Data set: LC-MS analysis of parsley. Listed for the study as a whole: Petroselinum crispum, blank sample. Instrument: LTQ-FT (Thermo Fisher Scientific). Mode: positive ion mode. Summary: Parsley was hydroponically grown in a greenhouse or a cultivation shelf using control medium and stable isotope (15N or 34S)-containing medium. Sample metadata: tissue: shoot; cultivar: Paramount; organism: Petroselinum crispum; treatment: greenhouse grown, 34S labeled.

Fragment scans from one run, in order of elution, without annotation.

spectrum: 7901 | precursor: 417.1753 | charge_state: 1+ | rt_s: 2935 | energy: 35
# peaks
151.1072 <45>
161.1117 <152>
167.0203 <418>
172.8726 <51>
181.0117 <99>
234.1846 <88>
235.2601 <78>
245.0436 <72>
253.0074 <175>
267.0632 <64>
272.2597 <83>
287.2278 <215>
293.1998 <125>
297.1279 <110>
301.1787 <110>
309.2433 <80>
325.1475 <87>
344.7761 <83>
349.3122 <130>
353.1827 <110>
357.4382 <157>
360.0493 <51>
361.2048 <87>
367.1986 <72>
369.2269 <84>
370.9146 <78>
373.1875 <643>
381.3366 <198>
387.2596 <999>
399.1168 <819>
403.3415 <61>
407.7993 <104>

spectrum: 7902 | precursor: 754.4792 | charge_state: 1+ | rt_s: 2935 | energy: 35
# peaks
265.0838 <30>
309.1703 <49>
353.0312 <48>
397.2274 <38>
441.1451 <43>
485.0903 <34>
631.0807 <32>
649.0400 <32>
693.2230 <42>
736.6292 <189>
737.2618 <999>

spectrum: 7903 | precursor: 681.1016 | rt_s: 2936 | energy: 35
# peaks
258.0879 <25>
286.0744 <89>
301.0778 <999>
463.1044 <54>
505.1462 <37>
549.0676 <441>
595.0381 <68>

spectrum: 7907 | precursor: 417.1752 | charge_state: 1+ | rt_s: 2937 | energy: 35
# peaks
135.1143 <233>
167.1332 <409>
181.2342 <154>
193.0533 <113>
194.9171 <233>
226.1320 <113>
235.1950 <173>
247.0692 <253>
248.1324 <93>
266.2272 <124>
283.2599 <440>
286.0230 <142>
293.3184 <207>
299.0667 <316>
314.2111 <279>
331.3405 <154>
337.1560 <193>
337.9888 <124>
371.3318 <418>
373.1902 <718>
374.6933 <124>
381.3619 <154>
387.1146 <848>
399.1905 <999>
402.2353 <167>

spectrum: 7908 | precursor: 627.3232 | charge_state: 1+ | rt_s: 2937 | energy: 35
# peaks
386.9472 <330>
446.9466 <190>
565.6527 <173>
567.7936 <999>
595.4017 <250>
599.3373 <500>

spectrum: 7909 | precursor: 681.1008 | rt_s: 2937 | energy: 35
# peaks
258.1285 <26>
286.1330 <92>
301.0810 <999>
463.1517 <53>
505.1022 <30>
549.0761 <457>
594.9880 <72>

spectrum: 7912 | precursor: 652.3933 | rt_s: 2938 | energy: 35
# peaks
234.9608 <22>
271.0303 <955>
272.0461 <999>
404.2277 <22>
433.0511 <28>
434.1612 <79>
476.1127 <61>
502.2778 <20>
519.0886 <195>
520.0642 <996>
565.1977 <26>
566.1998 <98>
617.1527 <76>

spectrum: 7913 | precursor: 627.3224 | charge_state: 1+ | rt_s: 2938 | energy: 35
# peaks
368.3493 <384>
392.7358 <543>
422.4680 <382>
546.0739 <999>
572.7773 <353>
599.4429 <407>
609.2280 <305>
610.1667 <384>

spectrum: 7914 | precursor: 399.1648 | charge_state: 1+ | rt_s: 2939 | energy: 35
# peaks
123.0746 <37>
127.0558 <323>
133.0373 <82>
135.0166 <39>
145.0971 <123>
147.1039 <53>
156.8250 <61>
163.0106 <50>
164.9573 <93>
172.9406 <336>
177.0206 <60>
185.1922 <111>
189.0936 <67>
191.0125 <36>
193.0328 <144>
199.2291 <196>
213.0484 <250>
217.0080 <56>
230.9878 <712>
235.0983 <54>
241.2074 <562>
258.9008 <651>
267.1872 <69>
277.1134 <438>
295.0694 <129>
303.2449 <159>
313.2428 <440>
330.2205 <42>
335.1241 <243>
337.3014 <416>
353.2535 <96>
363.2017 <345>
371.0628 <98>
381.1252 <999>
382.2705 <37>
384.2260 <162>

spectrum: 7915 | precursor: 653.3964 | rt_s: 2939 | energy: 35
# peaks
271.0623 <999>
272.1080 <739>
273.0538 <679>
405.0686 <24>
433.1044 <23>
434.1240 <36>
435.1948 <69>
476.1432 <27>
477.0671 <49>
502.9919 <31>
519.1141 <151>
520.3016 <373>
521.1833 <945>
566.3435 <25>
567.1293 <87>
618.0681 <22>
635.0897 <30>

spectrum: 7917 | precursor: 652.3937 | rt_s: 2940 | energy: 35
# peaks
235.0629 <38>
271.0279 <956>
272.0748 <999>
279.0002 <30>
367.0921 <20>
404.2339 <27>
433.1063 <31>
434.1481 <71>
476.2213 <38>
519.2579 <270>
520.1373 <926>
566.0533 <114>
616.5226 <41>
617.1265 <125>

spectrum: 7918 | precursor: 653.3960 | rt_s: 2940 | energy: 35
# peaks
234.9911 <28>
271.1378 <999>
272.0941 <555>
273.0681 <559>
434.2245 <29>
435.1482 <54>
477.0720 <56>
519.1540 <135>
520.2555 <348>
521.1060 <842>
567.2161 <111>
617.9702 <179>
